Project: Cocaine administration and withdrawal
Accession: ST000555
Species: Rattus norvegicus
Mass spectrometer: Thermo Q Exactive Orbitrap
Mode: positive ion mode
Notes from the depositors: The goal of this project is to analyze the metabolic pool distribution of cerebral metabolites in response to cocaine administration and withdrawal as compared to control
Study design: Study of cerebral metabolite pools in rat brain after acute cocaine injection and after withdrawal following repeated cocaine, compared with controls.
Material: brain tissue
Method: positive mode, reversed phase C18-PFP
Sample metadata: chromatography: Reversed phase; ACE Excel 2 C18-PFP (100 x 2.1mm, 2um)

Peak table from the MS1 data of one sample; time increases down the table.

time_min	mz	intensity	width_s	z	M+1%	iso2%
1.36	182.2	8.8e5	2	1	13	6
1.37	118.2	4.9e5	11	-	-	-
1.38	196.1	6.0e5	2	1	12	17
1.39	238.1	1.1e6	2	1	10	-
1.39	119.1	8.4e5	2	1	6	-
1.39	136.0	5.0e5	2	-	-	-
1.39	150.9	1.7e5	2	-	-	-
1.40	181.2	1.5e5	4	-	-	-
1.41	145.1	8.0e5	6	1	10	-
1.41	386.0	2.5e5	2	1	23	11
1.44	135.1	1.6e5	2	-	-	-
1.46	468.5	4.7e5	1	1	6	-
1.46	312.7	4.6e5	2	-	-	-
1.46	423.9	2.7e5	2	1	16	8
1.46	252.2	2.0e5	2	-	-	-
1.47	276.0	3.5e5	2	1	13	-
1.47	538.0	2.6e5	2	1	26	-
1.47	191.9	1.6e5	2	-	-	-
1.48	132.1	2.8e7	2	1	6	1
1.48	262.9	9.6e5	2	1	16	-
1.48	262.2	3.7e5	2	-	-	-
1.48	86.2	2.8e5	2	-	-	-
1.50	284.1	1.4e6	2	1	14	2
1.50	269.0	3.3e6	2	1	12	2
1.50	536.8	2.9e6	2	1	25	5
1.50	551.8	1.1e6	2	1	21	5
1.51	536.3	5.0e5	3	-	-	-
1.51	698.9	1.8e5	1	1	31	-
1.51	279.0	1.5e5	3	-	-	-
1.52	402.7	1.2e6	2	1	19	-
1.52	402.2	1.8e5	3	-	-	-
1.52	135.1	2.7e7	2	1	7	1
1.52	399.7	3.5e5	2	-	-	-
1.52	89.2	2.2e5	2	-	-	-
1.53	265.8	1.1e6	2	1	16	-
1.53	265.1	2.5e5	2	-	-	-
1.54	132.2	2.2e7	2	1	7	-
1.54	262.8	5.4e5	2	1	21	-
1.54	86.2	1.8e5	3	-	-	-
1.57	159.1	4.1e5	2	1	12	-
1.60	126.1	3.2e5	2	-	-	-
1.60	194.1	2.2e5	2	-	-	-
1.60	212.0	1.9e5	2	-	-	-
1.61	294.1	3.5e6	2	1	14	3
1.61	180.1	6.0e5	2	-	-	-
1.63	371.1	4.6e5	2	1	18	6
1.63	288.1	3.1e5	2	1	21	-
1.64	285.0	3.3e5	2	1	14	-
1.67	183.1	2.6e5	2	1	15	-
1.69	145.2	4.3e5	20	-	-	-
1.69	198.1	4.1e5	2	1	16	8
1.69	285.1	2.4e5	2	1	15	-
1.74	298.0	2.0e5	2	1	18	-
1.74	243.3	1.7e5	2	-	-	-
1.75	209.1	8.0e6	2	1	11	1
1.75	416.8	2.6e5	2	-	-	-
1.76	249.1	1.5e5	2	-	-	-
1.81	290.1	1.8e5	2	1	21	-
1.84	413.9	2.0e5	2	1	20	11
1.85	239.1	1.8e5	2	1	14	-
1.86	360.1	3.8e5	2	1	18	4
1.87	174.2	2.2e7	2	1	8	1
1.87	347.0	6.3e5	2	1	22	3
1.87	346.1	1.9e5	2	-	-	-
1.87	172.3	1.5e5	2	-	-	-
1.88	247.2	2.6e5	2	1	16	-
1.88	339.0	1.9e5	2	1	25	-
1.89	166.1	2.1e7	2	1	9	1
1.89	330.8	8.3e5	2	1	19	5
1.89	120.2	1.9e5	2	1	14	-
1.91	198.1	3.6e6	2	1	11	2
1.91	362.5	2.0e5	2	1	7	-
1.93	328.1	1.8e6	2	1	17	-
1.93	360.1	3.3e5	2	1	18	-
1.95	428.7	2.0e5	2	-	-	-
1.97	520.0	9.2e5	2	1	22	6
1.98	269.1	1.1e6	2	1	14	6
1.98	196.1	3.5e5	2	-	-	-
2.00	249.3	6.3e5	8	1	19	-
2.02	594.1	1.7e5	2	1	33	8
2.03	220.1	4.5e6	2	1	9	1
2.03	460.9	2.3e5	2	1	22	21
2.04	384.2	2.6e5	2	-	-	-
2.04	438.6	1.7e5	2	1	24	-
2.05	374.3	1.8e5	2	-	-	-
2.05	473.3	1.5e5	2	1	17	-
2.06	358.0	1.3e6	2	1	30	5
2.06	375.0	1.1e6	2	1	15	5
2.06	714.9	3.3e5	2	1	38	10
2.07	342.0	2.0e5	2	1	18	8
2.07	316.3	1.9e5	2	1	18	-
2.09	418.1	1.9e5	3	1	31	-
2.09	189.2	1.8e5	2	1	16	-
2.11	438.9	2.4e5	2	-	-	-
2.14	469.4	1.3e6	2	-	-	-
2.14	625.7	7.0e5	3	1	5	-
2.14	625.0	3.4e5	2	-	-	-
2.14	375.8	3.3e5	3	-	-	-
2.14	625.4	7.1e5	3	-	-	-
2.14	375.6	3.9e5	3	-	-	-
2.14	403.2	2.0e5	2	1	25	8
2.16	162.1	2.6e5	2	-	-	-
2.17	316.1	1.7e5	2	1	24	-
2.20	367.1	1.0e6	2	1	20	4
2.22	210.1	1.4e7	2	1	12	2
2.22	196.1	1.2e6	2	1	12	-
2.22	419.1	6.6e5	2	1	24	8
2.22	404.9	4.8e5	2	1	29	9
2.22	418.3	2.7e5	2	-	-	-
2.23	414.0	6.2e5	2	1	32	-
2.23	301.3	4.1e5	2	1	25	-
2.23	399.9	2.6e5	2	1	25	-
2.23	413.2	1.9e5	2	-	-	-
2.24	205.1	3.2e7	2	1	11	1
2.24	408.9	2.7e6	1	1	21	4
2.24	188.2	4.2e5	2	1	13	-
2.24	816.9	2.3e5	2	-	-	-
2.24	707.1	2.2e5	1	1	49	9
2.25	408.3	2.8e5	2	-	-	-
2.25	471.8	2.3e5	2	1	22	-
2.25	288.2	2.1e5	2	1	29	-
2.28	431.3	1.6e5	2	-	-	-
2.30	465.0	7.2e5	2	-	-	-
2.30	696.6	3.2e5	2	1	31	-
2.30	697.1	2.3e5	4	-	-	-
2.30	316.2	1.5e5	2	1	25	-
2.32	301.3	9.4e5	2	1	22	3
2.32	459.6	1.8e5	3	-	-	-
2.32	96.1	1.7e5	2	-	-	-
2.32	612.2	1.6e5	2	1	16	-
2.35	253.3	1.6e5	6	-	-	-
2.37	130.2	3.1e6	2	1	11	-
2.41	146.2	1.5e5	2	-	-	-
2.46	626.1	1.6e5	2	1	25	-
2.46	300.1	3.3e5	2	-	-	-
2.47	114.2	4.0e5	2	1	11	-
2.48	596.2	4.1e5	2	-	-	-
2.48	794.5	2.4e5	2	-	-	-
2.48	477.2	1.5e5	2	-	-	-
2.49	596.7	2.1e5	2	1	10	-
2.50	359.4	1.7e5	2	-	-	-
2.50	440.2	1.6e5	2	-	-	-
2.52	435.9	2.8e5	2	-	-	-
2.53	469.6	1.2e6	2	-	-	-
2.53	703.7	6.7e5	2	1	18	-
2.54	227.2	2.7e5	19	1	19	-
2.54	198.1	2.3e5	2	-	-	-
2.55	197.1	6.0e5	2	-	-	-
2.56	416.1	1.6e6	2	1	22	6
2.56	597.9	1.6e5	3	-	-	-
2.57	169.2	7.3e6	2	-	-	-
2.57	170.2	2.0e6	2	1	12	-
2.57	186.0	1.9e6	3	-	-	-
2.57	187.0	5.7e5	2	1	16	-
2.57	337.8	2.6e5	2	1	26	6
2.57	191.1	2.1e5	3	-	-	-
2.58	168.2	1.4e6	2	-	-	-
2.58	352.7	7.5e5	1	1	23	-
2.58	336.4	5.4e5	3	-	-	-
2.58	573.8	1.9e5	2	-	-	-
2.59	390.9	2.9e5	2	1	22	11
2.59	351.8	2.2e5	3	-	-	-
2.59	185.1	8.0e6	2	-	-	-
2.59	368.8	2.5e6	2	1	18	4
2.59	201.9	1.0e6	2	1	12	-
2.59	368.1	1.0e6	2	-	-	-
2.59	190.1	6.4e5	2	-	-	-
2.59	261.2	2.5e5	2	1	15	-
2.59	201.3	2.3e5	3	-	-	-
2.59	207.2	1.7e5	3	-	-	-
2.60	150.2	2.3e5	9	-	-	-
2.63	711.0	1.7e5	2	1	29	11
2.63	194.1	1.9e5	3	-	-	-
2.64	567.0	2.5e5	3	1	19	-
2.65	357.0	1.0e6	2	1	20	5
2.65	415.7	8.7e5	2	1	18	-
2.65	401.8	8.1e5	3	1	20	4
2.65	717.4	2.6e5	2	-	-	-
2.65	414.0	1.6e5	2	-	-	-
2.65	956.1	1.5e5	3	1	37	-
2.65	401.2	2.4e5	4	-	-	-
2.66	569.2	5.0e5	4	-	-	-
2.66	344.2	4.1e5	2	1	19	-
2.66	720.3	1.8e5	2	-	-	-
2.66	725.1	1.7e5	2	1	24	-
2.67	580.3	2.1e5	2	-	-	-
2.68	235.2	1.1e6	2	1	17	2
2.68	568.8	1.8e5	4	-	-	-
2.69	627.8	1.8e5	3	-	-	-
2.71	564.0	3.5e5	2	-	-	-
2.71	267.8	2.1e5	2	1	21	-
2.71	251.1	1.8e5	2	1	20	-
2.72	302.3	2.6e5	2	1	26	-
2.73	362.0	4.6e6	3	1	16	-
2.73	364.1	1.5e6	3	1	20	4
2.74	200.1	4.1e7	2	1	11	-
2.74	202.1	1.2e7	2	1	11	1
2.74	398.0	2.5e5	3	-	-	-
2.75	398.7	1.2e6	2	-	-	-
2.75	400.8	7.7e5	2	1	25	22
2.75	154.2	3.2e5	2	1	13	-
2.75	931.6	2.3e5	3	-	-	-
2.75	343.9	1.6e5	2	-	-	-
2.75	874.8	9.8e5	3	1	27	-
2.75	559.5	1.8e5	4	-	-	-
2.76	699.0	3.3e5	3	-	-	-
2.77	656.6	2.5e6	2	-	-	-
2.77	525.5	1.2e6	2	-	-	-
2.77	669.9	2.2e5	3	1	39	-
2.77	656.1	1.6e5	4	-	-	-
2.78	502.9	3.5e5	2	1	9	-
2.78	670.2	2.9e5	2	-	-	-
2.79	495.7	1.9e5	2	-	-	-
2.79	166.1	1.8e5	8	-	-	-
2.79	245.1	2.6e5	2	1	19	9
2.80	539.1	5.1e5	2	1	25	5
2.81	238.1	1.5e5	2	1	24	29
2.82	740.0	1.2e6	2	-	-	-
2.82	592.3	7.7e5	2	-	-	-
2.82	985.9	2.5e5	3	1	63	7
2.82	969.7	1.9e5	2	-	-	-
2.82	493.5	1.6e5	3	-	-	-
2.83	388.2	4.4e5	2	1	21	6
2.83	970.3	5.9e5	4	1	9	-
2.83	808.7	3.0e5	4	-	-	-
2.83	672.9	1.5e5	3	-	-	-
2.85	509.8	4.1e5	3	-	-	-
2.85	673.2	2.6e5	3	-	-	-
2.85	679.3	3.2e5	3	-	-	-
2.86	510.4	2.7e5	2	1	15	7
2.87	846.3	1.7e5	3	-	-	-
2.87	508.2	1.6e5	3	-	-	-
2.87	377.2	4.9e6	2	1	22	4
2.87	752.6	3.3e5	2	1	49	-
2.87	860.9	1.9e5	4	1	27	-
2.87	717.5	1.6e5	3	-	-	-
2.88	594.3	2.4e5	3	1	31	-
2.88	574.0	1.6e5	3	-	-	-
2.89	635.1	2.6e5	3	-	-	-
2.90	789.3	4.4e5	3	-	-	-
2.90	474.2	2.5e5	3	-	-	-
2.90	592.6	1.4e6	2	-	-	-
2.90	506.4	4.6e5	2	1	17	-
2.90	674.7	2.6e5	2	-	-	-
2.90	570.7	1.9e5	3	-	-	-
2.90	592.0	1.9e5	3	-	-	-
2.91	789.7	7.5e5	2	-	-	-
2.91	634.8	4.2e5	3	1	11	-
2.92	793.2	4.3e5	2	-	-	-
2.92	624.3	2.8e5	2	-	-	-
2.92	811.2	1.9e5	4	1	15	-
2.92	792.7	1.9e5	3	-	-	-
2.92	669.7	1.7e5	4	1	34	-
2.92	973.1	4.9e5	5	-	-	-
2.92	654.5	2.0e5	3	-	-	-
2.93	655.0	1.9e6	3	-	-	-
2.93	900.4	3.3e5	4	1	34	-
2.93	810.7	2.4e5	2	-	-	-
2.93	641.7	1.8e5	2	-	-	-
2.93	818.5	3.4e6	2	-	-	-
2.93	546.1	7.8e5	2	-	-	-
2.93	675.8	5.2e5	3	1	27	11
2.93	972.7	3.5e5	5	-	-	-
2.93	540.9	2.5e5	3	-	-	-
2.93	375.2	2.2e5	2	1	21	-
2.94	701.8	2.1e5	2	-	-	-
2.95	244.1	9.1e6	2	1	15	-
2.95	246.1	8.5e6	2	1	11	1
2.95	855.5	3.9e5	2	-	-	-
2.95	642.0	3.4e5	3	1	11	-
2.95	488.5	2.7e5	2	-	-	-
2.95	513.8	2.4e5	2	-	-	-
2.95	439.8	2.0e5	2	-	-	-
2.95	440.8	1.6e5	1	-	-	-
2.95	819.6	1.5e5	1	-	-	-
2.96	877.6	3.2e6	2	-	-	-
2.96	195.9	2.2e5	11	-	-	-
2.96	197.1	1.6e5	2	-	-	-
2.97	702.4	2.6e6	2	-	-	-
2.97	585.5	6.9e5	2	-	-	-
2.97	432.3	3.5e5	2	1	25	-
2.97	648.7	2.5e5	2	1	23	-
2.97	918.2	1.6e5	3	-	-	-
2.97	734.6	1.8e5	3	-	-	-
2.97	917.7	1.6e5	2	-	-	-
2.98	799.1	1.7e6	3	-	-	-
2.98	479.8	5.9e5	3	1	8	3
2.99	599.5	2.6e6	3	-	-	-
2.99	96.0	1.6e5	4	-	-	-
2.99	798.7	1.0e6	4	-	-	-
2.99	850.8	2.6e5	3	1	37	-
2.99	724.3	2.4e5	3	-	-	-
3.00	638.6	3.3e5	3	-	-	-
3.00	794.9	2.1e5	1	-	-	-
3.00	511.0	2.1e5	2	1	16	-
3.00	724.0	1.5e5	4	-	-	-
3.01	708.7	4.7e5	2	-	-	-
3.01	683.0	1.4e6	2	-	-	-
3.01	910.3	6.9e5	2	-	-	-
3.01	546.6	5.0e5	2	-	-	-
3.01	709.3	3.7e5	2	1	22	-
3.01	531.9	2.6e5	2	-	-	-
3.02	794.3	1.4e6	2	-	-	-
3.02	909.9	3.7e5	4	-	-	-
3.03	596.1	2.3e6	2	-	-	-
3.03	729.1	4.2e5	3	1	25	-
3.04	477.0	3.2e5	3	-	-	-
3.04	595.4	2.5e5	2	-	-	-
3.04	590.2	2.4e5	2	1	25	-
3.04	583.4	2.0e5	3	1	30	-
3.04	786.5	2.9e5	3	-	-	-
3.04	237.1	2.0e5	2	1	13	-
3.04	971.8	1.6e5	2	-	-	-
3.05	679.4	9.4e5	2	1	7	-
3.05	214.1	1.9e5	2	1	18	-
3.05	753.8	1.6e5	2	-	-	-
3.05	603.8	7.7e5	3	-	-	-
3.05	744.0	4.5e5	2	-	-	-
3.05	905.1	4.2e5	2	1	37	-
3.05	558.1	3.7e5	2	1	14	-
3.05	543.7	3.3e5	3	-	-	-
3.06	754.5	1.6e6	2	-	-	-
3.06	673.5	1.7e5	4	-	-	-
3.06	548.5	1.7e5	2	-	-	-
3.08	767.6	1.2e6	2	1	9	4
3.08	959.0	7.0e5	2	1	15	-
3.08	639.8	6.2e5	2	-	-	-
3.08	616.9	4.0e5	2	-	-	-
3.08	641.3	2.3e5	4	1	45	14
3.08	766.9	1.9e5	2	-	-	-
3.08	854.8	1.9e5	2	1	53	-
3.08	771.1	1.4e6	2	-	-	-
3.08	641.5	2.1e5	3	1	22	16
3.10	736.2	6.2e5	2	-	-	-
3.10	476.3	3.9e5	2	1	26	-
3.10	589.2	3.0e5	3	-	-	-
3.10	742.5	2.1e5	4	-	-	-
3.10	719.9	1.7e5	2	-	-	-
3.10	742.0	2.9e5	2	-	-	-
3.10	980.8	1.6e5	2	-	-	-
3.11	279.3	1.7e5	2	-	-	-
3.12	761.5	2.3e6	2	-	-	-
3.12	813.7	9.6e5	2	-	-	-
3.12	651.0	3.4e5	2	-	-	-
3.12	609.5	1.2e6	2	-	-	-
3.12	813.4	7.2e5	4	1	25	8
3.12	753.4	2.4e5	2	-	-	-
3.13	828.8	1.7e5	3	-	-	-
3.14	732.6	4.9e5	2	-	-	-
3.14	586.2	2.3e5	2	-	-	-
3.14	813.0	1.8e5	3	-	-	-
3.14	267.1	4.1e5	2	1	23	9
3.14	727.4	1.9e5	2	-	-	-
3.15	234.1	4.3e6	2	1	12	2
3.15	217.1	2.4e6	2	1	11	2
3.15	684.4	5.6e5	2	-	-	-
3.15	139.2	5.5e5	2	1	9	-
3.15	160.2	5.2e5	2	1	16	-
3.15	810.8	4.8e5	2	1	38	-
3.15	726.7	3.2e5	2	-	-	-
3.15	376.1	2.8e5	2	1	23	-
3.15	449.6	2.2e5	2	-	-	-
3.15	757.3	2.1e5	2	-	-	-
3.15	239.2	2.1e5	2	1	12	-
3.16	606.6	8.1e5	2	-	-	-
3.16	855.2	6.1e5	2	-	-	-
3.16	662.7	6.0e5	2	1	10	7
3.16	649.3	2.8e5	1	-	-	-
3.16	570.6	2.0e5	2	-	-	-
3.16	993.2	1.8e5	1	-	-	-
3.16	758.0	1.9e6	2	1	6	-
3.17	752.2	3.1e5	2	-	-	-
3.17	597.1	3.0e5	3	1	12	-
3.18	716.3	6.8e5	2	-	-	-
3.18	895.3	5.7e5	2	1	15	-
3.18	894.7	3.0e5	2	-	-	-
3.18	720.1	4.1e5	2	-	-	-
3.19	959.7	2.6e5	2	1	32	-
3.20	520.3	3.3e5	2	1	25	8
3.20	307.4	1.8e5	2	1	30	-
3.22	902.0	9.3e5	2	-	-	-
3.22	721.9	8.9e5	2	-	-	-
3.22	601.8	3.8e5	2	1	15	-
3.23	902.6	1.8e5	5	-	-	-
3.24	762.8	3.2e5	2	1	54	-
3.25	898.6	9.0e5	2	-	-	-
3.25	96.8	8.9e5	45	-	-	-
3.25	719.1	7.2e5	3	-	-	-
3.25	599.3	3.4e5	3	-	-	-
3.27	633.2	2.5e5	3	-	-	-
3.27	791.2	4.6e5	2	-	-	-
3.29	860.8	1.6e5	3	1	13	-
3.31	741.1	5.9e5	2	1	24	-
3.31	564.3	2.5e5	2	1	30	10
3.32	639.2	2.3e5	2	1	10	-
3.32	798.3	5.9e5	3	-	-	-
3.33	638.7	2.1e5	3	-	-	-
3.33	798.8	1.6e5	5	-	-	-
3.34	753.6	1.6e5	4	1	17	-
3.35	151.2	1.4e6	2	1	20	6
